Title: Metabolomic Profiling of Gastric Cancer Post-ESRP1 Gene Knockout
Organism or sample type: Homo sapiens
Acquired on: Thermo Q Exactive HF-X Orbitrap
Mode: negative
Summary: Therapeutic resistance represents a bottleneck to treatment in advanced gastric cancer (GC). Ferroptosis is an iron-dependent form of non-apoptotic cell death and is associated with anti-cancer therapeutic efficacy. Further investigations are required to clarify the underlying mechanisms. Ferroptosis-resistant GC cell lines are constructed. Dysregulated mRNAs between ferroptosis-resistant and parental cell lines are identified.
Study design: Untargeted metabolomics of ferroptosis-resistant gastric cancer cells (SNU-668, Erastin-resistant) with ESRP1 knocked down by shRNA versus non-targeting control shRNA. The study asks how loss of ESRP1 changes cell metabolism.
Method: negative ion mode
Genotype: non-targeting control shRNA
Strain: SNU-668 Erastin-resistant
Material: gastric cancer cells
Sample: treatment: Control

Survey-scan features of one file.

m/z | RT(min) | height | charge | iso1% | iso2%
414.654 | 7.39 | 3.4e6 | 1 | 36 | 99
376.767 | 7.39 | 3.4e6 | - | - | -
144.912 | 7.39 | 3.1e6 | - | - | -
96.927 | 7.39 | 3.0e6 | - | - | -
405.720 | 7.39 | 2.9e6 | - | - | -
423.687 | 7.39 | 2.9e6 | - | - | -
433.715 | 7.39 | 2.8e6 | - | - | -
435.712 | 7.39 | 2.7e6 | - | - | -
204.848 | 7.39 | 2.5e6 | - | - | -
412.657 | 7.39 | 2.4e6 | - | - | -
290.802 | 7.39 | 2.1e6 | - | - | -
308.773 | 7.39 | 2.0e6 | - | - | -
402.722 | 7.39 | 1.9e6 | - | - | -
474.642 | 7.39 | 1.9e6 | - | - | -
308.757 | 7.39 | 1.8e6 | - | - | -
500.640 | 7.39 | 1.8e6 | - | - | -
357.779 | 7.39 | 1.8e6 | - | - | -
438.706 | 7.39 | 1.7e6 | - | - | -
494.605 | 7.39 | 1.6e6 | - | - | -
184.881 | 7.39 | 1.6e6 | - | - | -
168.937 | 7.39 | 1.5e6 | - | - | -
395.692 | 7.39 | 1.4e6 | - | - | -
156.907 | 7.39 | 1.4e6 | - | - | -
475.643 | 7.39 | 1.1e6 | - | - | -
423.707 | 7.39 | 1.1e6 | - | - | -
207.846 | 7.39 | 1.1e6 | - | - | -
510.668 | 7.39 | 1.0e6 | - | - | -
338.816 | 7.39 | 9.8e5 | - | - | -
431.739 | 7.39 | 9.8e5 | - | - | -
282.770 | 7.39 | 3.2e6 | - | - | -
388.719 | 7.39 | 2.9e6 | 1 | 38 | 44
182.973 | 7.39 | 2.7e6 | - | - | -
208.843 | 7.39 | 2.6e6 | - | - | -
355.782 | 7.39 | 2.3e6 | - | - | -
397.689 | 7.39 | 2.3e6 | - | - | -
492.608 | 7.39 | 2.3e6 | - | - | -
418.649 | 7.39 | 2.1e6 | - | - | -
378.690 | 7.39 | 2.1e6 | - | - | -
380.687 | 7.39 | 2.1e6 | - | - | -
298.744 | 7.39 | 2.1e6 | - | - | -
437.710 | 7.39 | 1.7e6 | - | - | -
413.657 | 7.39 | 1.5e6 | - | - | -
453.699 | 7.39 | 1.2e6 | - | - | -
214.877 | 7.39 | 1.2e6 | - | - | -
233.865 | 7.39 | 1.1e6 | - | - | -
344.783 | 7.39 | 1.0e6 | - | - | -
336.795 | 7.40 | 3.6e6 | - | - | -
436.709 | 7.40 | 3.4e6 | - | - | -
157.944 | 7.40 | 2.3e6 | - | - | -
130.915 | 7.40 | 2.3e6 | - | - | -
335.819 | 7.40 | 1.5e6 | - | - | -
493.608 | 7.40 | 1.5e6 | - | - | -
236.904 | 7.40 | 1.1e6 | - | - | -
210.003 | 7.40 | 1.0e6 | - | - | -
440.746 | 7.41 | 3.0e6 | - | - | -
441.747 | 7.41 | 1.9e6 | - | - | -
156.966 | 7.41 | 1.3e6 | - | - | -
157.873 | 7.41 | 1.1e6 | - | - | -
121.949 | 7.41 | 9.6e5 | - | - | -
352.815 | 7.42 | 3.0e6 | - | - | -
448.735 | 7.42 | 2.8e6 | - | - | -
558.721 | 7.42 | 2.7e6 | - | - | -
318.829 | 7.42 | 2.7e6 | - | - | -
560.719 | 7.42 | 1.4e6 | - | - | -
566.753 | 7.43 | 3.3e6 | - | - | -
568.750 | 7.43 | 2.7e6 | - | - | -
330.855 | 7.43 | 2.5e6 | - | - | -
580.776 | 7.43 | 2.3e6 | - | - | -
137.944 | 7.43 | 2.2e6 | - | - | -
570.747 | 7.43 | 2.0e6 | - | - | -
569.751 | 7.43 | 1.9e6 | - | - | -
385.869 | 7.43 | 1.9e6 | - | - | -
328.858 | 7.43 | 1.7e6 | - | - | -
489.820 | 7.43 | 1.5e6 | - | - | -
468.793 | 7.43 | 9.6e5 | - | - | -
179.991 | 7.43 | 8.6e5 | - | - | -
487.822 | 7.43 | 7.4e5 | - | - | -
603.800 | 7.43 | 7.1e5 | - | - | -
588.808 | 7.43 | 3.8e6 | 1 | 61 | 50
587.811 | 7.43 | 3.6e6 | - | - | -
584.813 | 7.43 | 3.4e6 | 1 | 52 | -
471.833 | 7.43 | 3.3e6 | - | - | -
163.001 | 7.43 | 3.1e6 | - | - | -
475.828 | 7.43 | 3.0e6 | - | - | -
574.784 | 7.43 | 2.1e6 | - | - | -
476.825 | 7.43 | 2.1e6 | - | - | -
393.900 | 7.43 | 2.0e6 | - | - | -
113.923 | 7.43 | 1.7e6 | - | - | -
575.785 | 7.43 | 1.6e6 | - | - | -
251.925 | 7.43 | 1.6e6 | - | - | -
338.886 | 7.43 | 1.5e6 | - | - | -
135.006 | 7.43 | 1.4e6 | - | - | -
383.871 | 7.43 | 1.3e6 | - | - | -
560.813 | 7.43 | 1.0e6 | - | - | -
137.003 | 7.43 | 9.1e5 | - | - | -
530.789 | 7.43 | 8.5e5 | - | - | -
332.914 | 7.43 | 7.9e5 | - | - | -
700.792 | 7.43 | 7.4e5 | - | - | -
491.891 | 7.44 | 3.7e6 | - | - | -
596.839 | 7.44 | 3.5e6 | - | - | -
114.988 | 7.44 | 3.5e6 | - | - | -
306.939 | 7.44 | 3.5e6 | - | - | -
500.919 | 7.44 | 3.2e6 | - | - | -
283.914 | 7.44 | 3.1e6 | - | - | -
173.030 | 7.44 | 3.1e6 | - | - | -
464.892 | 7.44 | 3.1e6 | - | - | -
452.866 | 7.44 | 3.0e6 | 1 | 42 | 91
462.895 | 7.44 | 2.8e6 | - | - | -
502.917 | 7.44 | 2.5e6 | 1 | 41 | -
597.840 | 7.44 | 2.4e6 | - | - | -
228.900 | 7.44 | 2.4e6 | - | - | -
501.920 | 7.44 | 2.3e6 | - | - | -
594.841 | 7.44 | 2.1e6 | - | - | -
598.837 | 7.44 | 2.0e6 | 1 | 37 | 35
606.869 | 7.44 | 1.9e6 | - | - | -
456.861 | 7.44 | 1.7e6 | - | - | -
465.894 | 7.44 | 1.7e6 | - | - | -
472.924 | 7.44 | 1.7e6 | - | - | -
595.842 | 7.44 | 1.7e6 | - | - | -
92.959 | 7.44 | 1.7e6 | - | - | -
395.897 | 7.44 | 1.6e6 | - | - | -
340.883 | 7.44 | 1.6e6 | - | - | -
455.865 | 7.44 | 1.6e6 | - | - | -
463.896 | 7.44 | 1.6e6 | - | - | -
155.978 | 7.44 | 1.6e6 | - | - | -
106.956 | 7.44 | 1.5e6 | - | - | -
254.821 | 7.44 | 1.4e6 | - | - | -
576.875 | 7.44 | 1.3e6 | - | - | -
566.846 | 7.44 | 1.2e6 | - | - | -
570.842 | 7.44 | 1.2e6 | - | - | -
466.891 | 7.44 | 1.1e6 | - | - | -
139.941 | 7.44 | 1.1e6 | - | - | -
604.870 | 7.44 | 1.0e6 | - | - | -
394.901 | 7.44 | 1.0e6 | - | - | -
403.929 | 7.44 | 1.0e6 | - | - | -
509.877 | 7.44 | 8.0e5 | - | - | -
128.959 | 7.44 | 7.2e5 | - | - | -
416.903 | 7.44 | 6.8e5 | - | - | -
164.998 | 7.45 | 1.9e6 | - | - | -
226.966 | 7.45 | 1.7e6 | - | - | -
568.845 | 7.45 | 1.3e6 | - | - | -
330.917 | 7.45 | 1.2e6 | - | - | -
254.972 | 7.45 | 1.1e6 | - | - | -
340.946 | 7.45 | 1.0e6 | - | - | -
444.897 | 7.45 | 9.6e5 | - | - | -
145.035 | 7.45 | 9.6e5 | - | - | -
102.988 | 7.45 | 8.5e5 | - | - | -
238.929 | 7.45 | 8.4e5 | - | - | -
434.868 | 7.45 | 7.9e5 | - | - | -
445.836 | 7.45 | 6.3e5 | - | - | -
276.954 | 7.45 | 6.3e5 | - | - | -
218.934 | 7.46 | 1.5e6 | - | - | -
167.834 | 7.46 | 9.0e5 | - | - | -
253.922 | 7.46 | 8.9e5 | - | - | -
342.881 | 7.46 | 6.4e5 | - | - | -
329.859 | 7.46 | 6.3e5 | - | - | -
406.874 | 7.46 | 4.7e5 | - | - | -
165.836 | 7.47 | 2.5e6 | - | - | -
191.857 | 7.47 | 1.2e6 | - | - | -
310.860 | 7.47 | 1.1e6 | - | - | -
278.819 | 7.47 | 8.7e5 | - | - | -
276.822 | 7.47 | 7.6e5 | - | - | -
426.837 | 7.47 | 7.0e5 | - | - | -
548.786 | 7.47 | 6.6e5 | - | - | -
328.831 | 7.47 | 6.5e5 | - | - | -
229.901 | 7.47 | 4.0e5 | - | - | -
268.791 | 7.47 | 2.0e6 | - | - | -
322.885 | 7.47 | 8.4e5 | - | - | -
222.882 | 7.47 | 7.9e5 | - | - | -
319.830 | 7.47 | 7.5e5 | - | - | -
314.854 | 7.47 | 7.1e5 | - | - | -
316.789 | 7.47 | 5.6e5 | - | - | -
306.823 | 7.47 | 5.3e5 | - | - | -
388.813 | 7.47 | 4.4e5 | - | - | -
174.828 | 7.48 | 2.8e6 | - | - | -
444.740 | 7.48 | 2.6e6 | 1 | 42 | -
189.861 | 7.48 | 2.1e6 | - | - | -
270.788 | 7.48 | 1.5e6 | - | - | -
216.874 | 7.48 | 1.5e6 | - | - | -
312.857 | 7.48 | 1.3e6 | - | - | -
266.794 | 7.48 | 1.2e6 | - | - | -
440.746 | 7.48 | 1.0e6 | - | - | -
337.816 | 7.48 | 6.9e5 | - | - | -
206.846 | 7.48 | 6.9e5 | - | - | -
448.735 | 7.48 | 6.7e5 | - | - | -
272.784 | 7.48 | 6.7e5 | - | - | -
224.879 | 7.48 | 6.3e5 | - | - | -
458.721 | 7.48 | 5.3e5 | - | - | -
377.837 | 7.48 | 5.0e5 | - | - | -
125.912 | 7.48 | 4.8e5 | - | - | -
278.907 | 7.48 | 4.8e5 | - | - | -
183.926 | 7.48 | 3.7e5 | - | - | -
442.743 | 7.49 | 2.7e6 | - | - | -
308.800 | 7.49 | 2.5e6 | - | - | -
338.792 | 7.49 | 2.0e6 | - | - | -
339.793 | 7.49 | 9.6e5 | - | - | -
176.825 | 7.49 | 8.9e5 | - | - | -
268.879 | 7.49 | 8.9e5 | - | - | -
130.917 | 7.49 | 8.5e5 | - | - | -
386.722 | 7.49 | 8.4e5 | - | - | -
